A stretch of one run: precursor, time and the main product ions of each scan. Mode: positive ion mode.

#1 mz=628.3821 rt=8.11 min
> 79.0530 : 8
> 122.0576 : 26
> 124.0760 : 10
> 140.0694 : 13
> 152.0690 : 24
> 170.0822 : 17
> 188.0914 : 46
> 220.0400 : 13
> 276.0609 : 16
> 326.2321 : 8
> 526.3239 : 11
> 544.2729 : 8
> 544.3422 : 100
> 545.3477 : 42
> 546.3500 : 7
> 554.8152 : 8
> 574.3436 : 11
> 592.3631 : 28
> 593.3629 : 22
> 610.3732 : 26
> 626.3409 : 9
> 628.3876 : 49

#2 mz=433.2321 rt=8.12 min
> 133.0992 : 10
> 144.0177 : 7
> 155.0123 : 9
> 205.1585 : 11
> 240.1052 : 14
> 243.2127 : 7
> 256.1024 : 7
> 263.2339 : 6
> 312.1520 : 6
> 313.0815 : 6
> 313.2807 : 8
> 314.2246 : 6
> 314.2692 : 6
> 315.6646 : 8
> 317.1733 : 8
> 337.2738 : 11
> 339.2888 : 14
> 354.2303 : 6
> 378.3311 : 6
> 415.3203 : 7
> 431.2747 : 24
> 433.2346 : 100

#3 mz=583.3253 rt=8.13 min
> 83.0833 : 7
> 95.0850 : 11
> 98.9814 : 12
> 104.1096 : 10
> 111.1148 : 10
> 124.9971 : 8
> 155.0104 : 56
> 184.0730 : 34
> 317.0624 : 10
> 341.3053 : 100
> 342.3076 : 31
> 350.7097 : 6
> 421.2686 : 35
> 422.2787 : 17
> 429.3259 : 16
> 524.3635 : 7
> 526.2834 : 8
> 565.3107 : 21
> 566.3254 : 14
> 580.3909 : 30
> 581.4015 : 10
> 583.3251 : 11

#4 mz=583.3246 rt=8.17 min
> 104.1059 : 32
> 117.0687 : 9
> 155.0104 : 77
> 184.0716 : 100
> 185.0788 : 10
> 192.9558 : 12
> 234.9123 : 9
> 267.2662 : 14
> 341.3036 : 90
> 342.3065 : 36
> 359.2481 : 12
> 403.1900 : 10
> 421.2891 : 14
> 422.2853 : 12
> 429.3206 : 15
> 491.8018 : 15
> 506.3521 : 10
> 524.3762 : 23
> 565.3135 : 31
> 580.4083 : 21
> 581.8204 : 16
> 583.3195 : 27

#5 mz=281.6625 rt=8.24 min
> 85.0993 : 13
> 86.0939 : 17
> 87.0480 : 9
> 104.1067 : 41
> 112.9899 : 35
> 118.9215 : 23
> 131.0012 : 9
> 135.9214 : 11
> 136.9312 : 14
> 143.1122 : 9
> 149.0098 : 13
> 153.1309 : 12
> 162.9468 : 26
> 163.0139 : 11
> 167.0457 : 21
> 180.9576 : 13
> 184.0726 : 100
> 192.9574 : 11
> 198.9726 : 14
> 228.9736 : 15
> 240.0302 : 14
> 255.0061 : 10

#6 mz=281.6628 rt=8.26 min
> 83.0835 : 34
> 97.9738 : 14
> 104.1059 : 86
> 112.9897 : 57
> 115.0761 : 19
> 118.9204 : 34
> 121.0986 : 17
> 125.0008 : 13
> 130.9974 : 17
> 135.1149 : 14
> 136.1180 : 18
> 136.9314 : 39
> 148.0374 : 17
> 158.0420 : 55
> 160.0388 : 23
> 162.9458 : 27
> 184.0731 : 100
> 192.9553 : 18
> 230.9767 : 18
> 241.0959 : 21
> 247.2221 : 15
> 270.1612 : 16

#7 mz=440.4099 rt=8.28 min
> 102.0918 : 8
> 140.0682 : 8
> 155.0126 : 15
> 163.0202 : 7
> 174.0208 : 7
> 184.0722 : 9
> 202.1148 : 7
> 213.0174 : 7
> 266.2575 : 12
> 283.2645 : 24
> 284.2651 : 10
> 287.2380 : 7
> 292.8733 : 7
> 340.2940 : 30
> 377.3443 : 8
> 378.3041 : 11
> 387.3228 : 23
> 388.3366 : 9
> 405.3348 : 19
> 406.3371 : 7
> 423.3346 : 9
> 440.4117 : 100

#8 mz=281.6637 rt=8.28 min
> 99.1156 : 18
> 104.1073 : 100
> 109.1010 : 21
> 112.9895 : 55
> 121.0999 : 18
> 124.9991 : 30
> 133.9407 : 18
> 135.9288 : 20
> 136.9311 : 44
> 139.0224 : 24
> 162.9450 : 40
> 172.9489 : 20
> 173.1227 : 19
> 179.1067 : 22
> 180.9564 : 23
> 184.0724 : 94
> 217.1185 : 20
> 223.1032 : 20
> 228.9805 : 38
> 243.1301 : 19
> 261.1581 : 24
> 271.1299 : 21

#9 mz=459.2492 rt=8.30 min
> 95.0828 : 3
> 109.1013 : 6
> 121.1037 : 6
> 122.1052 : 4
> 132.9828 : 4
> 139.1124 : 4
> 145.1017 : 3
> 184.0734 : 8
> 195.0038 : 6
> 195.1214 : 4
> 230.1225 : 5
> 235.8537 : 4
> 253.2561 : 5
> 271.2443 : 4
> 319.6543 : 4
> 339.2467 : 3
> 339.2921 : 23
> 341.2889 : 4
> 359.2945 : 4
> 441.2402 : 5
> 457.2821 : 8
> 459.2495 : 100

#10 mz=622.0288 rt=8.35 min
> 104.1085 : 6
> 126.0221 : 4
> 165.0953 : 5
> 184.0738 : 9
> 187.9747 : 5
> 223.9405 : 4
> 227.9150 : 4
> 248.9133 : 6
> 269.9316 : 4
> 274.0471 : 4
> 277.1983 : 4
> 289.9456 : 5
> 327.9594 : 4
> 352.9426 : 4
> 373.9660 : 5
> 409.0908 : 4
> 420.4538 : 4
> 477.9811 : 5
> 540.0061 : 10
> 580.3038 : 4
> 603.7665 : 4
> 622.0318 : 100

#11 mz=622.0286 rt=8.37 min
> 81.0668 : 4
> 118.0510 : 4
> 121.1019 : 4
> 173.1215 : 4
> 184.0730 : 27
> 208.9752 : 5
> 210.9213 : 6
> 227.9194 : 4
> 228.9115 : 5
> 245.9312 : 5
> 248.9114 : 6
> 248.9792 : 5
> 289.9504 : 6
> 322.2406 : 7
> 334.9654 : 4
> 413.9812 : 8
> 478.3533 : 5
> 512.3025 : 4
> 539.9874 : 8
> 567.3044 : 4
> 620.4196 : 6
> 622.0324 : 100

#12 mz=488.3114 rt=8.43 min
> 111.0476 : 28
> 140.0701 : 45
> 169.0305 : 30
> 176.9893 : 30
> 179.1378 : 28
> 184.0725 : 65
> 211.1053 : 35
> 211.1456 : 27
> 222.9938 : 25
> 251.2035 : 24
> 261.1414 : 24
> 283.1089 : 24
> 293.1923 : 24
> 295.2557 : 24
> 317.1694 : 24
> 319.6773 : 23
> 332.1909 : 32
> 359.6687 : 30
> 423.2420 : 41
> 445.2641 : 36
> 485.3284 : 100
> 486.3254 : 81

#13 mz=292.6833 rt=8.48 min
> 97.1003 : 52
> 104.1054 : 95
> 112.0148 : 61
> 118.9254 : 64
> 123.1180 : 70
> 125.8525 : 52
> 130.0244 : 53
> 133.0323 : 59
> 162.9491 : 62
> 172.9509 : 70
> 175.0235 : 64
> 180.9639 : 66
> 184.0812 : 100
> 194.1197 : 53
> 198.9751 : 75
> 211.9669 : 53
> 225.1613 : 55
> 237.1130 : 83
> 241.1401 : 84
> 254.1507 : 52
> 274.0334 : 55
> 275.1809 : 77

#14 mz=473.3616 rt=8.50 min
> 95.0880 : 100
> 107.0798 : 46
> 119.0851 : 39
> 123.1160 : 60
> 133.0919 : 42
> 136.9338 : 53
> 141.0713 : 38
> 173.1310 : 42
> 185.0876 : 39
> 215.1412 : 41
> 239.1690 : 54
> 247.1691 : 40
> 261.1888 : 42
> 281.1044 : 41
> 337.6948 : 43
> 369.6591 : 49
> 375.3341 : 39
> 379.2812 : 49
> 421.3105 : 45
> 437.3322 : 47
> 455.3503 : 75
> 471.3328 : 41

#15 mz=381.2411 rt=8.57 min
> 95.0835 : 10
> 96.9180 : 4
> 151.1138 : 7
> 159.0329 : 7
> 167.9666 : 6
> 173.1315 : 7
> 177.1679 : 5
> 184.0734 : 13
> 187.1474 : 9
> 255.0051 : 6
> 266.0781 : 5
> 276.1649 : 6
> 283.1053 : 5
> 291.0547 : 5
> 306.0757 : 9
> 327.3263 : 6
> 333.1126 : 6
> 342.1684 : 5
> 343.2622 : 7
> 345.2835 : 8
> 379.2402 : 6
> 381.2419 : 100

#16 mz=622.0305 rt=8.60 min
> 184.0721 : 14
> 189.9614 : 4
> 191.9571 : 4
> 193.1246 : 5
> 209.0924 : 5
> 239.1881 : 3
> 245.9349 : 8
> 248.9227 : 5
> 291.1968 : 10
> 301.2072 : 6
> 310.9227 : 4
> 319.1960 : 5
> 349.9733 : 6
> 357.1499 : 4
> 362.2597 : 4
> 502.1020 : 4
> 511.3930 : 5
> 540.0110 : 17
> 558.0072 : 8
> 619.4166 : 6
> 620.4348 : 6
> 622.0305 : 100

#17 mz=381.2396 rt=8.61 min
> 81.0712 : 4
> 82.9452 : 5
> 135.1100 : 5
> 184.0720 : 14
> 187.1530 : 5
> 189.1637 : 4
> 200.0308 : 6
> 205.1565 : 4
> 208.0466 : 5
> 240.1448 : 4
> 251.9042 : 4
> 296.6868 : 5
> 299.2000 : 5
> 301.2095 : 5
> 311.2376 : 4
> 321.2392 : 8
> 330.9617 : 5
> 343.2625 : 4
> 365.2304 : 5
> 366.2139 : 5
> 379.2870 : 6
> 381.2427 : 100

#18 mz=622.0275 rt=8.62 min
> 86.1005 : 5
> 104.1054 : 10
> 154.9363 : 4
> 184.0702 : 5
> 229.9212 : 4
> 245.9253 : 4
> 289.9464 : 6
> 309.9525 : 4
> 374.9557 : 3
> 384.3319 : 3
> 393.9649 : 9
> 395.9736 : 4
> 443.7658 : 4
> 455.9844 : 6
> 477.9883 : 4
> 499.3164 : 5
> 527.3024 : 4
> 540.0223 : 8
> 558.0107 : 5
> 617.3939 : 4
> 619.4469 : 11
> 622.0286 : 100

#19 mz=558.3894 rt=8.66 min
> 80.9484 : 6
> 104.1068 : 79
> 137.1340 : 8
> 146.9840 : 12
> 184.0740 : 9
> 317.2755 : 7
> 318.6989 : 10
> 335.0946 : 7
> 336.1989 : 7
> 341.9745 : 9
> 423.3929 : 8
> 497.2981 : 18
> 499.3109 : 39
> 500.3271 : 18
> 501.2957 : 39
> 502.2918 : 13
> 519.4164 : 8
> 554.8473 : 9
> 555.3811 : 9
> 556.3824 : 11
> 556.8798 : 9
> 558.3929 : 100

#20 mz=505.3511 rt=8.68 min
> 81.0685 : 10
> 104.1063 : 16
> 125.0000 : 20
> 159.1146 : 6
> 167.1059 : 9
> 181.0243 : 6
> 181.0793 : 6
> 184.0730 : 18
> 194.9233 : 7
> 225.1030 : 7
> 240.1113 : 7
> 245.1469 : 18
> 259.1081 : 9
> 278.8836 : 8
> 283.1897 : 32
> 339.2486 : 8
> 340.2612 : 11
> 343.2711 : 6
> 407.3301 : 6
> 479.2048 : 6
> 503.3452 : 9
> 505.3515 : 100

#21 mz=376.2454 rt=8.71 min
> 89.0580 : 7
> 93.0712 : 15
> 111.0786 : 7
> 119.0882 : 8
> 132.0843 : 7
> 146.1099 : 8
> 169.1071 : 8
> 184.1670 : 7
> 189.1319 : 10
> 285.0862 : 6
> 297.7360 : 7
> 309.1870 : 8
> 310.6783 : 9
> 316.1884 : 6
> 319.2018 : 8
> 328.0952 : 7
> 346.2145 : 7
> 368.3546 : 8
> 369.3537 : 10
> 370.9729 : 7
> 374.7188 : 8
> 376.2455 : 100

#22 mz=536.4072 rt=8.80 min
> 104.1058 : 69
> 105.1087 : 9
> 125.0016 : 8
> 166.0593 : 4
> 177.0521 : 3
> 184.0737 : 45
> 186.0766 : 3
> 215.0501 : 3
> 251.2074 : 3
> 280.8419 : 3
> 343.2661 : 3
> 478.3203 : 3
> 534.3962 : 14
> 536.4100 : 100

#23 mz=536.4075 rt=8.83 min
> 86.0948 : 10
> 104.1057 : 73
> 105.1088 : 14
> 124.9991 : 53
> 157.0663 : 6
> 181.1649 : 6
> 184.0728 : 62
> 216.9693 : 6
> 258.9609 : 5
> 270.0476 : 6
> 325.2707 : 7
> 343.2248 : 9
> 343.2747 : 8
> 357.3346 : 6
> 372.1534 : 6
> 485.3663 : 6
> 499.3797 : 7
> 501.3882 : 7
> 515.3719 : 7
> 533.3871 : 7
> 534.3904 : 38
> 536.4100 : 100

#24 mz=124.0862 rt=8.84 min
> 81.9324 : 5
> 85.0366 : 6
> 100.9469 : 8
> 115.9619 : 10
> 116.9712 : 5
> 124.0854 : 100

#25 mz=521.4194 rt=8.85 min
> 86.0956 : 8
> 96.0916 : 5
> 104.1082 : 38
> 108.0922 : 4
> 119.0844 : 4
> 124.9978 : 8
> 135.1162 : 5
> 139.1051 : 5
> 166.0628 : 5
> 184.0730 : 100
> 185.0755 : 9
> 189.1711 : 7
> 236.1801 : 5
> 329.2833 : 5
> 341.3060 : 5
> 347.2932 : 6
> 381.2401 : 6
> 459.2501 : 8
> 501.3841 : 5
> 503.3785 : 5
> 506.3539 : 4
> 521.4238 : 54

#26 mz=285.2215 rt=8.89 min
> 80.9495 : 10
> 83.0818 : 9
> 128.0645 : 17
> 129.0682 : 27
> 131.0794 : 11
> 155.0859 : 16
> 158.1041 : 14
> 160.0878 : 10
> 182.1093 : 10
> 193.1831 : 14
> 201.1646 : 14
> 205.0431 : 10
> 207.2092 : 11
> 226.9448 : 11
> 227.1863 : 12
> 237.2237 : 10
> 253.2200 : 11
> 261.8924 : 14
> 267.2171 : 15
> 269.2248 : 13
> 283.2790 : 11
> 285.2225 : 100

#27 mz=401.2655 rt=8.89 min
> 81.0676 : 5
> 86.0951 : 7
> 159.0703 : 5
> 161.1316 : 10
> 184.0702 : 16
> 187.1145 : 5
> 188.1106 : 5
> 203.0333 : 6
> 248.0246 : 6
> 276.9416 : 7
> 277.1805 : 5
> 287.1482 : 5
> 323.0958 : 5
> 347.9763 : 5
> 376.9354 : 5
> 378.0101 : 7
> 398.8234 : 5
> 398.9142 : 5
> 399.2381 : 9
> 399.3128 : 35
> 399.3689 : 6
> 401.2676 : 100

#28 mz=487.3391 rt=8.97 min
> 117.0705 : 6
> 153.0747 : 9
> 159.1259 : 6
> 184.0727 : 7
> 189.1628 : 8
> 199.0709 : 7
> 231.2134 : 6
> 241.0859 : 8
> 259.1672 : 7
> 263.2369 : 7
> 279.2332 : 9
> 299.2617 : 13
> 337.2821 : 11
> 357.2384 : 6
> 365.2451 : 10
> 377.2746 : 9
> 431.3517 : 9
> 432.3528 : 7
> 449.3661 : 20
> 471.3550 : 11
> 485.3197 : 19
> 487.3397 : 100

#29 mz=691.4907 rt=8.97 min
> 184.0732 : 15
> 357.2416 : 100
> 358.2425 : 23
> 359.2463 : 5

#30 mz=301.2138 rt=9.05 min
> 81.0690 : 11
> 95.0884 : 12
> 106.0830 : 13
> 107.0859 : 7
> 111.0811 : 8
> 111.1263 : 11
> 118.9550 : 10
> 119.0863 : 10
> 125.1278 : 12
> 136.9307 : 9
> 137.1332 : 12
> 161.1374 : 9
> 207.2177 : 9
> 213.1818 : 9
> 217.0698 : 9
> 219.1343 : 10
> 232.8628 : 9
> 232.9340 : 8
> 265.2583 : 14
> 299.1844 : 18
> 299.2496 : 9
> 301.2173 : 100

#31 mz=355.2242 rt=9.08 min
> 80.9390 : 15
> 91.0537 : 16
> 95.0846 : 14
> 98.9888 : 16
> 113.0784 : 16
> 117.0741 : 18
> 122.0287 : 19
> 129.0731 : 25
> 131.0801 : 23
> 155.0844 : 27
> 209.1477 : 14
> 230.1433 : 24
> 241.1562 : 14
> 309.2150 : 22
> 309.2448 : 15
> 317.1824 : 24
> 331.3282 : 14
> 332.3065 : 21
> 349.2527 : 14
> 353.1723 : 25
> 353.3218 : 22
> 355.2259 : 100

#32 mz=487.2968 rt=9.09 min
> 263.0456 : 40
> 264.0468 : 6
> 281.2471 : 6
> 299.2589 : 5
> 319.1103 : 45
> 320.1130 : 7
> 375.1721 : 100
> 376.1757 : 22
> 431.2351 : 82
> 432.2370 : 22
> 433.2483 : 8
> 485.3255 : 7
> 487.2991 : 80

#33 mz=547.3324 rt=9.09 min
> 263.0462 : 40
> 264.0485 : 9
> 319.1093 : 39
> 320.1146 : 7
> 375.1717 : 100
> 376.1755 : 20
> 431.2365 : 40
> 432.2346 : 11
> 487.2977 : 88
> 488.2982 : 26
> 489.3050 : 7
> 509.2767 : 17
> 510.2831 : 4

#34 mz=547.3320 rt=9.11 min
> 183.0813 : 4
> 184.0722 : 8
> 263.0456 : 50
> 264.0507 : 6
> 319.1088 : 50
> 375.1706 : 100
> 376.1752 : 21
> 431.2329 : 42
> 432.2369 : 10
> 487.2987 : 93
> 488.3020 : 36
> 489.3090 : 5
> 509.2814 : 20
> 510.2839 : 6

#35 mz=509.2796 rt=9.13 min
> 82.9331 : 2
> 97.0993 : 2
> 104.1046 : 2
> 105.0716 : 3
> 151.1482 : 2
> 161.9975 : 2
> 184.0687 : 4
> 191.1066 : 4
> 227.1188 : 2
> 244.0230 : 2
> 339.2522 : 8
> 340.2531 : 3
> 368.3499 : 3
> 369.3565 : 2
> 376.1965 : 2
> 439.3546 : 2
> 452.0273 : 2
> 453.2216 : 3
> 490.3159 : 2
> 493.3968 : 3
> 507.3689 : 16
> 509.2801 : 100

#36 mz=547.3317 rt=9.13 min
> 104.1072 : 11
> 125.0002 : 6
> 184.0728 : 45
> 263.0457 : 55
> 264.0484 : 9
> 319.1093 : 35
> 320.1121 : 9
> 375.1717 : 87
> 376.1765 : 22
> 431.2339 : 34
> 432.2405 : 11
> 487.2989 : 100
> 488.3024 : 44
> 509.2788 : 17
> 510.2864 : 6
> 534.3979 : 7
> 547.3380 : 5

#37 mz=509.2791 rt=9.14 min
> 104.1049 : 4
> 143.0912 : 2
> 167.0862 : 2
> 171.0418 : 2
> 177.1245 : 2
> 184.0722 : 5
> 191.1096 : 2
> 208.0607 : 2
> 227.1255 : 3
> 235.1703 : 2
> 307.2664 : 2
> 339.2474 : 10
> 360.0343 : 2
> 368.3576 : 5
> 453.2156 : 7
> 454.2232 : 2
> 457.3680 : 2
> 474.3729 : 4
> 475.3691 : 3
> 507.3192 : 2
> 507.3662 : 17
> 509.2791 : 100

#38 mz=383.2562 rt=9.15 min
> 83.0877 : 3
> 105.0692 : 3
> 107.0858 : 3
> 120.0788 : 3
> 121.0994 : 4
> 145.0989 : 3
> 159.1152 : 3
> 179.1810 : 4
> 200.0959 : 3
> 221.1518 : 3
> 227.1425 : 5
> 283.2628 : 3
> 295.0164 : 3
> 301.2207 : 3
> 325.2082 : 3
> 328.7093 : 4
> 336.2209 : 3
> 343.2678 : 3
> 352.2647 : 5
> 372.2120 : 4
> 381.1776 : 3
> 383.2569 : 100

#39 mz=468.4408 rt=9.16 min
> 81.0671 : 2
> 102.0910 : 2
> 135.0797 : 3
> 149.1298 : 2
> 311.2948 : 28
> 312.3011 : 13
> 313.3018 : 3
> 328.3207 : 12
> 368.3530 : 44
> 369.3557 : 8
> 370.3536 : 2
> 391.3584 : 3
> 403.3551 : 6
> 412.3810 : 2
> 415.3576 : 3
> 431.3521 : 4
> 449.3619 : 5
> 466.2856 : 2
> 468.4433 : 100

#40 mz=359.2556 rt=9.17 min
> 81.0674 : 3
> 82.0750 : 4
> 111.0422 : 3
> 114.0904 : 3
> 115.9629 : 3
> 121.1013 : 3
> 133.0998 : 3
> 141.1261 : 3
> 157.0035 : 3
> 163.1052 : 4
> 186.1656 : 3
> 247.2538 : 3
> 275.1845 : 4
> 282.2925 : 3
> 291.1734 : 4
> 301.1412 : 4
> 317.1783 : 11
> 319.2597 : 4
> 335.2065 : 3
> 357.2337 : 6
> 357.2622 : 4
> 359.2553 : 100

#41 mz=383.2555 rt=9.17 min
> 95.0845 : 3
> 130.9996 : 3
> 167.0116 : 3
> 167.0548 : 3
> 173.1351 : 2
> 177.0914 : 3
> 184.0714 : 3
> 194.0138 : 3
> 209.0825 : 3
> 221.1942 : 3
> 230.0804 : 3
> 246.1915 : 3
> 270.1656 : 4
> 289.2477 : 4
> 323.1898 : 3
> 340.1557 : 3
> 353.7305 : 3
> 375.7713 : 3
> 381.1250 : 3
> 381.2890 : 3
> 381.3333 : 3
> 383.2565 : 100

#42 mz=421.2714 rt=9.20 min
> 85.1004 : 12
> 95.0844 : 6
> 97.1001 : 8
> 98.9840 : 13
> 109.1003 : 8
> 137.1236 : 6
> 155.0082 : 100
> 156.0129 : 5
> 157.0161 : 8
> 184.0736 : 16
> 184.9486 : 7
> 203.1745 : 7
> 249.2563 : 5
> 265.2538 : 9
> 267.2688 : 23
> 268.2659 : 10
> 343.1889 : 6
> 383.2961 : 6
> 401.3100 : 9
> 419.2556 : 10
> 419.3134 : 24
> 421.2755 : 23

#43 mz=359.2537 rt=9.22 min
> 79.0529 : 3
> 83.0867 : 4
> 91.0501 : 3
> 133.0873 : 3
> 136.0516 : 3
> 144.9612 : 4
> 153.1360 : 4
> 184.0711 : 6
> 189.1249 : 3
> 199.1167 : 4
> 210.9871 : 4
> 215.0068 : 3
> 229.0941 : 3
> 240.1321 : 5
> 241.0200 : 5
> 241.1273 : 3
> 243.0193 : 5
> 281.8295 : 3
> 330.9549 : 3
> 336.1968 : 5
> 357.2438 : 13
> 359.2574 : 100

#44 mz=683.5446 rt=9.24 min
> 184.0732 : 19
> 187.1501 : 5
> 331.2198 : 4
> 335.1906 : 6
> 347.2610 : 6
> 353.2681 : 100
> 354.2107 : 4
> 354.2681 : 18
> 355.2740 : 4
> 359.2530 : 15
> 360.2564 : 7
> 534.6076 : 5
> 573.9039 : 5
> 643.3101 : 5

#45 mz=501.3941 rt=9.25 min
> 95.0863 : 19
> 109.0981 : 9
> 121.1006 : 10
> 123.1184 : 16
> 145.1001 : 9
> 175.0298 : 7
> 184.0752 : 14
> 189.1626 : 8
> 239.1783 : 10
> 249.1820 : 8
> 277.2155 : 8
> 279.2348 : 8
> 289.2123 : 7
> 319.1151 : 10
> 375.1758 : 9
> 381.2778 : 12
> 405.3022 : 13
> 465.3696 : 8
> 483.3861 : 18
> 484.3917 : 15
> 487.2891 : 7
> 501.3900 : 100

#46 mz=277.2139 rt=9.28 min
> 81.0718 : 13
> 83.0862 : 11
> 91.0537 : 10
> 97.1020 : 10
> 109.1000 : 16
> 128.9592 : 13
> 135.1148 : 8
> 145.0137 : 9
> 163.1472 : 15
> 174.0481 : 10
> 177.1131 : 8
> 187.1441 : 9
> 192.9541 : 8
> 195.0642 : 10
> 219.2088 : 17
> 225.0857 : 15
> 235.0892 : 14
> 248.1079 : 16
> 265.1426 : 17
> 274.0696 : 11
> 275.1216 : 14
> 277.2157 : 100

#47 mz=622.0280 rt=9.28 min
> 184.0718 : 18
> 185.9492 : 8
> 227.9212 : 9
> 228.9106 : 8
> 229.9218 : 10
> 245.9410 : 9
> 247.9320 : 8
> 250.1406 : 7
> 257.9556 : 7
> 267.9436 : 7
> 289.9391 : 7
> 309.9492 : 8
> 329.1971 : 10
> 351.9609 : 6
> 413.9838 : 8
> 415.9725 : 9
> 416.9632 : 7
> 496.7416 : 7
> 540.0141 : 14
> 575.4276 : 7
> 620.4631 : 11
> 622.0326 : 100

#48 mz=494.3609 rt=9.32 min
> 104.1089 : 12
> 107.0866 : 8
> 109.1017 : 9
> 119.0870 : 10
> 133.1040 : 7
> 137.1312 : 7
> 145.1045 : 13
> 177.1278 : 11
> 184.0711 : 25
> 198.0531 : 7
> 235.1429 : 7
> 249.1836 : 8
> 311.1949 : 12
> 322.3455 : 83
> 323.3461 : 14
> 340.3563 : 10
> 441.3905 : 8
> 455.3392 : 8
> 457.3725 : 14
> 476.3492 : 10
> 491.3639 : 27
> 494.3602 : 100

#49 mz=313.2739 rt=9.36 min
> 85.1019 : 4
> 95.0867 : 3
> 99.0620 : 4
> 121.1018 : 3
> 123.1163 : 4
> 124.1220 : 3
> 186.2216 : 6
> 229.2248 : 10
> 230.2343 : 5
> 257.2471 : 6
> 269.0639 : 2
> 296.2652 : 3
> 311.3049 : 58
> 313.2755 : 100

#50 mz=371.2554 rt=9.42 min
> 81.0703 : 3
> 109.1084 : 3
> 145.1003 : 5
> 163.1433 : 3
> 175.1478 : 4
> 187.1420 : 3
> 201.1258 : 3
> 202.1590 : 3
> 204.1714 : 4
> 217.1975 : 4
> 285.0221 : 3
> 293.2318 : 4
> 311.2878 : 3
> 329.2530 : 4
> 331.3026 : 5
> 340.0981 : 3
> 349.2562 : 3
> 367.1967 : 3
> 368.1990 : 3
> 369.1560 : 3
> 369.2182 : 6
> 371.2578 : 100

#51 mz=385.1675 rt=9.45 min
> 119.0823 : 15
> 140.9801 : 13
> 150.9808 : 16
> 152.9854 : 13
> 152.9960 : 16
> 156.9659 : 24
> 157.0134 : 19
> 167.9688 : 15
> 168.9788 : 13
> 184.0759 : 17
> 189.0067 : 20
> 189.9923 : 14
> 205.0585 : 21
> 219.0081 : 17
> 233.0875 : 13
> 245.0865 : 24
> 249.0410 : 16
> 251.0542 : 19
> 279.0617 : 15
> 289.0688 : 16
> 383.2561 : 100
> 385.1665 : 38

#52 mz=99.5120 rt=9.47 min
> 78.9984 : 39
> 88.0031 : 36
> 89.0006 : 58
> 97.0094 : 100
> 98.0060 : 31

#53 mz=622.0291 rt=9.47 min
> 104.1063 : 5
> 124.9977 : 9
> 164.9743 : 5
> 184.0741 : 29
> 245.9438 : 4
> 254.9219 : 4
> 289.9340 : 5
> 290.9162 : 6
> 299.2353 : 4
> 311.9473 : 7
> 367.1880 : 4
> 375.1542 : 5
> 413.9792 : 6
> 431.2698 : 4
> 457.2516 : 4
> 476.0050 : 5
> 491.3768 : 5
> 502.3678 : 5
> 540.0064 : 11
> 618.4477 : 5
> 619.4443 : 9
> 622.0304 : 100

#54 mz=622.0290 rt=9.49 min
> 105.0748 : 5
> 184.0740 : 25
> 194.9677 : 5
> 243.9407 : 6
> 267.9373 : 7
> 274.0805 : 6
> 289.9478 : 9
> 300.1237 : 5
> 327.9590 : 7
> 391.9742 : 8
> 393.9676 : 5
> 457.7763 : 5
> 472.2561 : 5
> 476.0046 : 6
> 530.3364 : 4
> 539.9824 : 7
> 540.0150 : 9
> 619.4041 : 6
> 619.4528 : 8
> 620.3365 : 4
> 620.4380 : 6
> 622.0291 : 100

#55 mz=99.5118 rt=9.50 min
> 78.9992 : 7
> 88.0025 : 20
> 90.5075 : 26
> 99.5122 : 100

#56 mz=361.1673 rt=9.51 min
> 105.0705 : 18
> 157.0161 : 32
> 164.9929 : 21
> 167.0081 : 28
> 180.9798 : 23
> 183.0315 : 19
> 183.9983 : 19
> 184.0706 : 18
> 185.0118 : 20
> 190.9965 : 23
> 209.0822 : 20
> 211.0278 : 26
> 213.0145 : 22
> 223.0281 : 20
> 223.0682 : 23
> 225.0231 : 22
> 229.0360 : 18
> 243.0455 : 20
> 263.0577 : 27
> 265.0770 : 21
> 291.0869 : 20
> 361.1684 : 100

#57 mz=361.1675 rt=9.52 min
> 122.9663 : 16
> 140.9838 : 36
> 167.0128 : 16
> 168.9786 : 16
> 169.0151 : 16
> 179.0093 : 19
> 185.0110 : 25
> 193.0208 : 17
> 199.0254 : 15
> 203.0220 : 28
> 205.0222 : 30
> 207.0602 : 16
> 211.0270 : 21
> 215.0143 : 18
> 223.0269 : 44
> 229.0352 : 25
> 241.0391 : 20
> 243.0503 : 17
> 263.0534 : 17
> 277.0761 : 33
> 287.2404 : 16
> 361.1671 : 100

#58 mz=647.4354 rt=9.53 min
> 184.0754 : 4
> 343.1945 : 100
> 344.1961 : 20
> 345.1940 : 4
> 361.2061 : 37
> 362.2075 : 7
> 645.4424 : 4

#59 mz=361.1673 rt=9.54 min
> 140.9859 : 17
> 152.9871 : 15
> 163.0002 : 18
> 169.0114 : 20
> 174.9859 : 27
> 178.9945 : 14
> 181.0320 : 21
> 185.0096 : 18
> 189.0082 : 17
> 199.0272 : 15
> 207.0641 : 18
> 211.0289 : 18
> 223.0249 : 43
> 225.0377 : 20
> 229.0345 : 24
> 237.0436 : 20
> 241.0368 : 27
> 249.0459 : 17
> 263.0575 : 25
> 281.0671 : 15
> 359.2579 : 15
> 361.1677 : 100

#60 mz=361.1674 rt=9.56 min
> 140.9872 : 16
> 143.0006 : 20
> 176.9868 : 24
> 181.0137 : 21
> 183.0285 : 18
> 185.0105 : 15
> 195.0682 : 15
> 205.0093 : 15
> 209.0854 : 17
> 211.0210 : 14
> 215.0097 : 15
> 217.0573 : 15
> 223.0250 : 57
> 229.0396 : 34
> 237.0388 : 17
> 237.0919 : 15
> 247.0957 : 15
> 263.0600 : 21
> 277.0694 : 17
> 359.1550 : 29
> 359.2495 : 32
> 361.1652 : 100

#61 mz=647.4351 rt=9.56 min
> 144.9902 : 4
> 165.0912 : 4
> 184.0744 : 16
> 194.0382 : 4
> 267.0319 : 6
> 343.1950 : 100
> 344.1985 : 23
> 349.2022 : 10
> 349.2726 : 5
> 361.2042 : 44
> 362.2055 : 8
> 363.1639 : 5
> 443.3759 : 4
> 490.3611 : 5
> 645.4270 : 13
> 647.4441 : 16

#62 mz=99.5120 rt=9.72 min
> 78.9965 : 100
> 88.0042 : 75
> 97.0098 : 69
> 98.0033 : 22

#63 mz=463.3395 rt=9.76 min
> 119.0766 : 10
> 171.1143 : 13
> 184.0769 : 34
> 185.0004 : 10
> 187.1471 : 11
> 205.1577 : 11
> 221.1537 : 18
> 233.2320 : 21
> 239.0552 : 11
> 299.2361 : 12
> 304.2310 : 16
> 380.1663 : 10
> 395.3354 : 10
> 401.3543 : 13
> 411.3208 : 13
> 429.3347 : 15
> 431.3089 : 10
> 431.3559 : 14
> 447.3559 : 11
> 449.3629 : 21
> 461.3358 : 40
> 463.3439 : 100

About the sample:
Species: Homo sapiens
Mass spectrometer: maXis 4G
Preparation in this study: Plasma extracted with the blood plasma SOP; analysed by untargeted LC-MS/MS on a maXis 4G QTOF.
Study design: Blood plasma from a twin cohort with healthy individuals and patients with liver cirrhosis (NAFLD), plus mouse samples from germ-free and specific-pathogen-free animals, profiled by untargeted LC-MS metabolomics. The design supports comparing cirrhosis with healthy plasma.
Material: blood plasma
Clinical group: healthy
Data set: Nobel twin study blood plasma
Repository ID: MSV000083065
